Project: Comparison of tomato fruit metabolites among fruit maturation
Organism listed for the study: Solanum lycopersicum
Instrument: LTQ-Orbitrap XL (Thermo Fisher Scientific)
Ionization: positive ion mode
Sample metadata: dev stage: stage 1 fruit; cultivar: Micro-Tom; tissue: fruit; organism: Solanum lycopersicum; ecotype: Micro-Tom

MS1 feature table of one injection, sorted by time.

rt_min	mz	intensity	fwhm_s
39.02	235.176	5.5e4	69
39.02	609.295	3.3e4	33
39.02	376.046	2.8e4	110
39.37	235.175	3.4e4	20
39.93	609.297	2.7e4	28
40.27	443.233	4.6e4	18
40.30	247.118	8.3e4	16
40.50	235.188	3.0e4	18
40.67	256.227	3.1e4	39
40.86	235.175	4.1e4	58
40.86	113.964	3.4e4	1233
41.02	235.185	4.9e4	45
41.08	460.269	2.2e5	17
41.08	790.242	7.2e4	17
41.08	446.254	2.9e4	17
41.18	213.149	1.9e5	26
41.18	181.122	1.0e5	24
41.68	518.324	4.2e4	12
41.81	443.233	9.1e4	22
42.21	102.091	2.9e5	8
42.21	332.279	5.2e4	16
42.34	235.186	4.7e4	34
42.34	235.175	4.1e4	34
42.47	518.324	3.6e4	14
42.63	376.306	4.0e4	18
42.67	816.985	3.4e4	845
42.70	235.175	3.2e4	22
42.86	489.284	5.3e4	34
42.93	609.297	2.9e4	12
43.19	415.211	8.3e4	62
43.19	432.238	3.3e4	20
43.29	235.175	4.3e4	39
43.39	102.091	2.9e5	44
43.39	278.248	3.4e4	16
43.42	1139.652	6.6e4	958
43.42	605.249	6.1e4	1196
43.82	378.044	3.2e4	121
43.92	478.293	7.3e4	14
43.92	435.274	6.6e4	18
43.95	1118.723	2.7e5	2333
